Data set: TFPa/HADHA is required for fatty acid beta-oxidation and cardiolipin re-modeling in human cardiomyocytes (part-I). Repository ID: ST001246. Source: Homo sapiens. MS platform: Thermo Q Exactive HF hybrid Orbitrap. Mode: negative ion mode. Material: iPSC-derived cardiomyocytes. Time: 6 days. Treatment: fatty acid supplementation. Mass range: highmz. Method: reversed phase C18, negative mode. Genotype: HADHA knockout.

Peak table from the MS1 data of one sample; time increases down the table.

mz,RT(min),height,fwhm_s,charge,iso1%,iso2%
1487.997,8.99,6.7e4,6,-,-,-
1609.021,8.99,3.7e4,10,-,-,-
1409.988,8.99,3.3e4,7,-,-,-
1469.022,8.99,3.0e4,6,-,-,-
1508.041,9.00,4.0e4,11,-,-,-
1371.932,9.00,7.3e4,7,1,73,-
1410.993,9.00,3.0e4,7,-,-,-
1610.018,9.00,2.8e4,8,-,-,-
1270.870,9.00,2.3e4,4,-,-,-
1532.054,9.04,3.6e4,4,1,38,-
1553.038,9.06,4.2e4,3,-,-,-
1455.911,9.06,3.0e4,3,1,73,59
1492.037,9.06,2.9e4,7,1,87,61
1483.920,9.06,6.1e4,5,-,-,-
1445.945,9.06,3.8e4,6,-,-,-
1615.977,9.06,2.4e4,2,-,-,-
1521.060,9.06,2.0e4,5,-,-,-
1481.922,9.08,9.5e4,4,1,94,-
1505.950,9.08,6.3e4,3,1,119,-
1589.950,9.08,4.3e4,3,1,100,-
1553.952,9.08,4.2e4,2,-,-,-
1588.982,9.08,3.3e4,7,-,-,-
1412.002,9.08,3.0e4,6,1,89,-
1427.787,9.08,3.0e4,5,1,100,-
1565.898,9.08,3.0e4,3,1,97,-
1682.976,9.08,2.1e4,3,-,-,-
1489.969,9.08,2.1e4,3,1,65,-
1603.004,9.08,1.9e4,8,-,-,-
1569.917,9.08,1.9e4,2,-,-,-
1522.061,9.08,1.8e4,5,-,-,-
1603.943,9.08,1.8e4,2,-,-,-
1279.996,9.08,1.8e4,1,-,-,-
1779.961,9.08,1.7e4,2,1,79,-
1637.976,9.08,1.7e4,2,-,-,-
1401.779,9.08,1.7e4,4,-,-,-
1613.993,9.08,6.2e4,5,1,91,-
1512.968,9.08,6.2e4,6,1,84,-
1599.970,9.08,4.4e4,7,-,-,-
1486.947,9.08,3.3e4,3,1,84,-
1589.935,9.08,3.2e4,4,1,136,-
1594.915,9.08,3.0e4,6,-,-,-
1465.942,9.08,2.7e4,4,-,-,-
1629.951,9.08,2.4e4,2,1,76,79
1669.958,9.08,2.1e4,1,-,-,-
1663.983,9.08,2.0e4,1,1,94,63
1577.006,9.08,1.9e4,3,-,-,-
1471.960,9.09,9.7e4,6,1,81,-
1517.965,9.09,6.7e4,7,1,100,-
1607.968,9.09,4.5e4,4,-,-,-
1573.960,9.09,4.5e4,7,-,-,-
1446.950,9.09,4.2e4,6,-,-,-
1484.918,9.09,3.6e4,5,1,51,-
1428.207,9.09,3.2e4,7,1,103,-
1528.937,9.09,2.9e4,4,1,119,-
1547.944,9.09,2.7e4,4,1,86,-
1611.959,9.09,2.6e4,5,-,-,-
1671.950,9.09,2.2e4,2,1,83,-
1666.940,9.09,1.8e4,3,-,-,-
1657.969,9.09,2.8e4,6,-,-,-
1609.965,9.10,3.1e4,4,-,-,-
1527.939,9.10,2.9e4,4,-,-,-
1530.934,9.10,2.8e4,6,-,-,-
1563.978,9.10,2.7e4,2,-,-,-
1407.000,9.10,2.3e4,3,-,-,-
1485.384,9.10,1.7e4,1,-,-,-
1615.957,9.10,5.6e4,6,-,-,-
1591.923,9.10,4.2e4,7,-,-,-
1600.977,9.10,4.1e4,7,-,-,-
1574.964,9.10,3.5e4,8,-,-,-
1681.969,9.10,2.7e4,1,-,-,-
1429.168,9.10,2.5e4,6,-,-,-
1296.886,9.10,2.4e4,2,1,81,-
1549.904,9.10,2.1e4,2,-,-,-
1674.928,9.10,2.0e4,5,-,-,-
1516.995,9.10,2.0e4,1,-,-,-
1466.945,9.10,2.0e4,4,-,-,-
1568.899,9.10,1.9e4,5,-,-,-
1496.968,9.10,1.9e4,2,-,-,-
1577.928,9.10,2.2e4,2,-,-,-
1272.884,9.10,1.7e4,1,1,68,-
1637.952,9.11,2.8e4,6,-,-,-
1698.956,9.11,2.1e4,3,-,-,-
1547.957,9.11,1.9e4,2,-,-,-
1519.974,9.12,3.7e4,8,1,33,-
1595.920,9.12,2.8e4,5,-,-,-
1632.941,9.12,2.1e4,3,-,-,-
1497.974,9.12,9.6e4,7,1,99,-
1551.984,9.12,9.0e4,6,1,100,68
1543.980,9.12,8.9e4,6,-,-,-
1616.958,9.12,5.5e4,7,-,-,-
1454.229,9.12,4.1e4,5,-,-,-
1454.800,9.12,3.5e4,6,-,-,-
1642.015,9.12,3.0e4,4,-,-,-
1627.995,9.12,2.9e4,5,1,62,-
1514.981,9.12,2.8e4,5,1,108,-
1629.955,9.12,2.6e4,1,-,-,-
1663.983,9.12,2.4e4,4,-,-,-
1673.945,9.12,2.3e4,1,-,-,-
1675.936,9.12,2.2e4,3,-,-,-
1550.920,9.12,2.2e4,6,-,-,-
1602.004,9.12,2.0e4,6,-,-,-
1467.949,9.12,1.7e4,2,-,-,-
1491.944,9.12,5.3e4,7,1,93,54
1618.934,9.12,5.0e4,8,-,-,-
1633.983,9.12,4.8e4,6,1,85,59
1592.909,9.12,4.6e4,5,1,109,-
1556.947,9.12,4.0e4,5,-,-,-
1455.187,9.12,3.8e4,5,-,-,-
1655.963,9.12,2.6e4,4,1,84,-
1428.160,9.12,2.4e4,3,-,-,-
1699.947,9.12,2.1e4,2,-,-,-
1697.960,9.12,1.8e4,6,-,-,-
1678.905,9.12,1.8e4,3,-,-,-
1486.383,9.12,1.7e4,2,-,-,-
1456.232,9.12,1.8e4,4,-,-,-
1693.961,9.13,1.7e4,5,-,-,-
1617.957,9.13,5.3e4,7,-,-,-
1626.988,9.13,4.9e4,7,-,-,-
1554.960,9.13,4.8e4,8,-,-,-
1575.924,9.13,2.3e4,5,-,-,-
1596.936,9.13,2.1e4,2,-,-,-
1701.961,9.13,2.1e4,1,-,-,-
1539.991,9.13,8.1e4,6,-,-,-
1619.936,9.13,5.6e4,8,-,-,-
1638.947,9.13,2.6e4,6,-,-,-
1610.950,9.13,2.2e4,2,-,-,-
1647.955,9.13,2.1e4,9,-,-,-
1279.998,9.13,1.8e4,3,-,-,-
1594.929,9.14,2.8e4,1,-,-,-
1658.962,9.15,2.2e4,7,-,-,-
1455.230,9.15,4.2e4,6,-,-,-
1540.994,9.15,4.0e4,6,-,-,-
1570.002,9.15,3.6e4,5,-,-,-
1644.956,9.15,3.3e4,5,-,-,-
1707.986,9.15,2.6e4,3,-,-,-
1636.971,9.15,2.6e4,3,-,-,-
1664.974,9.15,2.1e4,4,-,-,-
1484.042,9.16,1.1e5,5,1,26,-
1538.987,9.16,8.5e4,6,-,-,-
1544.985,9.16,8.1e4,6,1,58,-
1580.983,9.16,5.8e4,7,-,-,-
1625.983,9.16,5.6e4,5,-,-,-
1641.994,9.16,5.0e4,5,-,-,-
1582.974,9.16,3.6e4,4,-,-,-
1620.938,9.16,3.5e4,8,1,75,47
1454.843,9.16,2.6e4,7,-,-,-
1602.026,9.16,2.5e4,1,1,85,54
1653.000,9.16,2.5e4,5,-,-,-
1660.002,9.16,2.2e4,5,-,-,-
1673.947,9.16,2.0e4,2,-,-,-
1588.994,9.16,3.7e4,7,-,-,-
1667.026,9.16,3.2e4,3,-,-,-
1662.990,9.16,3.0e4,4,-,-,-
1576.925,9.16,2.7e4,6,-,-,-
1646.954,9.16,2.5e4,5,-,-,-
1572.003,9.16,2.4e4,3,-,-,-
1702.952,9.16,1.9e4,3,-,-,-
1668.992,9.16,1.9e4,5,1,103,-
1683.955,9.16,1.8e4,4,1,76,-
1579.983,9.17,8.2e4,7,-,-,-
1640.009,9.17,8.1e4,6,1,99,-
1578.004,9.17,3.9e4,4,1,96,-
1565.004,9.17,3.6e4,5,1,96,51
1660.999,9.17,2.3e4,2,1,103,-
1589.975,9.17,2.2e4,1,-,-,-
1595.938,9.17,2.2e4,3,-,-,-
1601.930,9.17,2.1e4,1,-,-,-
1700.942,9.17,2.1e4,3,-,-,-
1480.245,9.17,1.9e4,2,1,87,-
1584.016,9.17,1.2e5,4,1,93,58
1586.990,9.17,9.3e4,5,1,76,-
1642.981,9.17,5.6e4,4,1,77,-
1523.992,9.17,4.7e4,5,1,87,-
1666.014,9.17,4.1e4,2,-,-,-
1645.953,9.17,3.4e4,6,-,-,-
1571.003,9.17,3.2e4,6,-,-,-
1298.901,9.17,3.1e4,6,1,86,-
1438.011,9.17,3.0e4,8,-,-,-
1608.981,9.17,3.0e4,8,-,-,-
1606.001,9.17,2.7e4,4,1,103,-
1410.991,9.17,2.4e4,5,-,-,-
1651.998,9.17,2.1e4,4,-,-,-
1668.019,9.17,2.1e4,4,-,-,-
1708.990,9.17,1.9e4,5,-,-,-
1724.968,9.17,1.8e4,2,1,97,-
1409.986,9.19,3.1e4,5,-,-,-
1267.947,9.19,1.7e4,4,-,-,-
1389.983,9.21,2.1e4,6,-,-,-
1528.027,9.23,1.1e5,7,1,90,-
1436.005,9.23,4.3e4,7,1,96,-
1390.986,9.23,1.7e4,7,1,41,-
1442.014,9.23,5.6e4,7,-,-,-
1416.000,9.23,3.2e4,7,1,85,-
1292.958,9.23,2.3e4,4,1,84,63
1224.917,9.23,2.2e4,4,1,50,16
1443.018,9.25,5.0e4,6,-,-,-
1683.395,9.25,1.9e4,4,-,-,-
1462.020,9.26,5.6e4,9,-,-,-
1444.021,9.26,2.6e4,7,-,-,-
1693.424,9.26,2.5e4,3,-,-,-
1486.015,9.26,1.8e4,8,1,57,-
1463.024,9.27,5.2e4,7,1,84,56
1694.424,9.27,2.6e4,4,1,74,-
1684.395,9.27,2.2e4,4,-,-,-
1711.416,9.27,2.2e4,4,-,-,-
1710.415,9.28,2.3e4,4,-,-,-
1413.008,9.28,2.2e4,8,-,-,-
1712.415,9.28,2.0e4,4,-,-,-
1484.008,9.28,1.8e4,3,1,89,-
1412.005,9.29,2.5e4,8,-,-,-
1469.035,9.29,3.2e4,7,1,44,-
1468.032,9.30,3.1e4,7,-,-,-
1439.024,9.36,2.8e4,5,-,-,-
1507.973,9.37,1.3e5,5,1,94,-
1351.966,9.37,1.3e5,4,1,80,37
1483.938,9.37,1.1e5,5,1,112,84
1447.962,9.37,7.1e4,6,1,91,-
1373.948,9.37,4.6e4,4,1,87,50
1482.959,9.37,3.6e4,1,-,-,-
1532.062,9.37,3.5e4,5,1,124,-
1565.941,9.37,3.1e4,5,1,119,82
1414.017,9.37,2.9e4,5,1,75,-
1523.072,9.37,2.3e4,7,1,102,-
1541.889,9.37,2.2e4,4,1,106,105
1421.945,9.37,2.1e4,6,-,-,-
1465.968,9.37,1.9e4,3,1,49,-
1589.992,9.37,5.0e4,5,1,90,-
1457.924,9.37,3.8e4,5,1,88,59
1523.960,9.37,1.7e4,2,1,73,-
1410.006,9.37,1.7e4,5,1,59,-
1488.967,9.37,4.5e4,5,1,96,42
1575.971,9.37,3.7e4,5,1,78,-
1568.914,9.37,3.3e4,6,-,-,-
1558.992,9.37,2.9e4,6,-,-,-
1584.973,9.37,2.5e4,5,-,-,-
1404.201,9.37,2.4e4,6,1,79,-
1594.954,9.37,1.9e4,1,-,-,-
1657.974,9.37,1.8e4,4,-,-,-
1442.947,9.37,1.8e4,4,1,54,-
1505.930,9.38,2.0e4,5,-,-,-
1495.970,9.38,2.4e4,5,-,-,-
1409.013,9.38,2.3e4,4,-,-,-
1577.983,9.38,1.7e4,7,-,-,-
1441.944,9.39,2.0e4,4,-,-,-
1570.918,9.39,1.9e4,6,-,-,-
1422.951,9.39,1.8e4,6,-,-,-
1506.932,9.39,1.7e4,5,-,-,-
1549.961,9.39,1.7e4,4,1,89,-
1509.964,9.40,1.0e5,6,1,137,101
1493.963,9.40,5.2e4,6,1,78,-
1592.961,9.40,3.3e4,5,1,77,-
1557.991,9.40,3.1e4,5,-,-,-
1529.954,9.40,2.8e4,6,1,98,-
1487.938,9.40,2.5e4,5,-,-,-
1403.793,9.40,2.0e4,5,1,81,-
1473.976,9.40,5.0e4,9,1,95,-
1583.974,9.40,3.0e4,7,-,-,-
1616.005,9.40,2.6e4,7,1,95,-
1567.920,9.40,2.5e4,3,-,-,-
1591.978,9.40,2.5e4,5,-,-,-
1515.989,9.40,2.3e4,6,-,-,-
1539.985,9.40,2.0e4,7,-,-,-
1552.007,9.40,2.0e4,5,-,-,-
1467.951,9.40,1.9e4,7,1,79,80
1532.954,9.40,1.8e4,7,-,-,-
1569.914,9.40,2.9e4,7,-,-,-
1594.932,9.40,2.3e4,7,-,-,-
1533.998,9.41,7.3e4,7,-,-,-
1520.986,9.41,3.1e4,6,-,-,-
1619.977,9.41,2.3e4,7,-,-,-
1531.960,9.41,1.9e4,7,-,-,-
1609.987,9.41,1.7e4,4,-,-,-
1597.944,9.42,1.7e4,5,-,-,-
1555.983,9.42,2.3e4,7,1,76,-
1536.973,9.43,8.5e4,7,-,-,-
1595.932,9.43,2.4e4,8,-,-,-
1602.992,9.43,1.7e4,7,-,-,-
1519.983,9.44,2.9e4,7,-,-,-
1514.984,9.44,2.6e4,8,-,-,-
1617.988,9.44,1.9e4,7,1,128,-
1535.004,9.44,7.0e4,7,-,-,-
1535.974,9.44,6.9e4,7,-,-,-
1537.973,9.44,6.6e4,7,1,61,-
1560.017,9.44,5.6e4,7,1,100,67
1500.996,9.44,2.5e4,6,-,-,-
1529.009,9.44,2.1e4,4,-,-,-
1601.987,9.44,2.0e4,7,-,-,-
1621.955,9.44,1.8e4,6,-,-,-
1299.905,9.44,1.7e4,5,-,-,-
1542.006,9.44,1.7e4,7,1,48,46
1642.025,9.45,1.8e4,4,1,88,-
1298.901,9.45,2.2e4,5,-,-,-
1541.006,9.46,2.2e4,7,-,-,-
1545.993,9.46,1.8e4,5,-,-,-
1499.993,9.46,3.1e4,7,-,-,-
1554.011,9.46,1.7e4,7,-,-,-
1546.999,9.47,1.7e4,7,-,-,-
1586.035,9.48,1.9e4,5,1,79,63
1485.054,9.49,5.0e4,7,1,29,-
1589.011,9.50,1.9e4,5,-,-,-
1531.049,9.53,2.0e4,7,-,-,-
1508.063,9.53,6.0e4,8,1,83,44
1530.046,9.54,2.3e4,7,-,-,-
1767.443,9.54,1.7e4,3,1,90,79
1419.018,9.55,2.0e4,5,-,-,-
1418.014,9.56,2.3e4,5,-,-,-
1427.996,9.73,5.8e4,6,1,85,-
1435.040,9.73,4.1e4,6,1,29,-
1379.995,9.73,3.4e4,8,1,56,24
1454.011,9.75,1.1e5,7,1,85,-
1507.045,9.78,2.3e4,8,-,-,-
1538.991,9.78,1.8e4,7,-,-,-
1485.063,9.78,6.1e4,7,-,-,-
1480.028,9.79,9.9e4,8,-,-,-
1484.058,9.79,7.6e4,9,-,-,-
1506.041,9.79,3.0e4,8,-,-,-
1486.066,9.79,2.8e4,8,-,-,-
1481.031,9.80,8.7e4,8,-,-,-
1212.021,9.98,2.0e4,4,1,99,-
1460.060,10.08,6.4e4,6,1,96,48
1434.044,10.08,2.8e4,6,1,85,45
1482.043,10.08,2.6e4,6,1,93,-
1408.027,10.08,2.6e4,5,1,80,-
1212.021,10.21,3.5e4,4,1,89,41
1238.036,10.21,3.6e4,7,1,81,51
1214.036,10.37,6.5e4,4,1,88,42
1240.051,10.65,3.4e4,4,1,94,-
1216.052,10.76,6.9e4,4,1,94,47
1796.315,10.83,2.0e4,5,-,-,-
1242.067,10.84,2.5e4,5,1,98,47
1797.318,10.84,2.1e4,6,1,68,-
1268.082,10.88,1.8e4,5,1,90,41
1554.227,10.92,2.3e4,5,1,117,67
1798.331,11.04,1.7e4,4,1,90,-
1218.067,11.10,6.7e4,4,1,86,41
1244.082,11.10,1.8e4,5,1,92,50
1294.952,11.40,2.4e4,26,1,95,-
1296.956,11.41,1.7e4,26,-,-,-
1336.999,11.42,2.0e4,28,1,101,69
1248.935,11.42,4.2e4,39,-,-,-
1225.917,11.42,2.4e4,46,-,-,-
1373.141,11.43,2.8e4,13,-,-,-
1472.197,11.80,1.7e4,3,-,-,-
1446.182,11.81,1.7e4,3,-,-,-
1473.201,11.81,1.9e4,3,-,-,-
1468.166,11.85,2.0e4,3,1,104,55
1494.183,11.85,1.7e4,3,1,105,-
1267.038,11.90,2.9e4,2,-,-,-
1301.003,11.90,2.2e4,3,1,67,36
1266.036,11.92,8.5e4,3,-,-,-
1300.003,11.92,2.4e4,2,-,-,-
1284.887,11.92,1.8e4,6,-,-,-
1496.203,11.96,4.2e4,2,1,108,63
1470.181,11.96,7.9e4,2,1,108,61
1447.173,11.96,1.7e4,2,-,-,-
1507.164,11.96,1.7e4,2,1,85,45
1446.176,11.98,4.5e4,3,-,-,-
1221.982,11.98,2.6e4,2,1,76,-
1456.286,11.98,2.4e4,4,1,100,66
1216.856,11.98,1.8e4,11,1,82,-
1259.894,12.00,3.8e4,9,-,-,-
1548.227,12.00,2.0e4,3,1,85,50
1503.631,12.00,2.0e4,13,-,-,-
1261.893,12.00,2.4e4,8,1,51,-
1260.892,12.03,3.4e4,11,-,-,-
1299.991,12.04,2.9e4,2,-,-,-
1236.105,12.05,5.8e4,2,1,95,44
1265.027,12.05,4.4e4,2,-,-,-
1284.897,12.05,4.0e4,5,-,-,-
1297.982,12.05,3.9e4,1,1,115,-
1258.892,12.05,3.5e4,10,-,-,-
1472.199,12.05,2.7e4,2,1,116,48
1212.063,12.05,2.5e4,2,1,94,66
1300.991,12.05,1.8e4,2,-,-,-
1502.627,12.05,1.7e4,11,-,-,-
1498.220,12.05,2.4e4,1,1,120,72
1222.089,12.05,2.3e4,2,1,110,53
1282.877,12.07,4.5e4,15,-,-,-
1517.646,12.07,2.7e4,13,-,-,-
1371.947,12.07,1.8e4,15,-,-,-
1258.128,12.09,4.3e4,1,1,101,60
1297.948,12.09,4.2e4,8,1,35,-
1254.903,12.09,2.6e4,13,1,51,-
1309.965,12.09,2.5e4,3,-,-,-
1516.643,12.09,2.0e4,13,-,-,-
1354.992,12.11,2.0e4,10,-,-,-
1373.952,12.11,1.8e4,11,-,-,-
1252.904,12.11,3.5e4,13,-,-,-
1244.869,12.11,3.2e4,8,-,-,-
1288.908,12.11,1.9e4,10,-,-,-
1505.197,12.11,1.9e4,4,-,-,-
1294.951,12.12,1.3e5,14,1,111,71
1208.891,12.12,7.8e4,14,-,-,-
1251.948,12.12,6.9e4,15,-,-,-
1241.868,12.12,4.4e4,8,-,-,-
1558.690,12.12,4.2e4,9,1,136,84
1546.680,12.12,2.6e4,9,1,42,-
1284.079,12.12,2.5e4,6,-,-,-
1310.922,12.12,2.4e4,3,-,-,-
1383.003,12.12,2.3e4,5,1,77,48
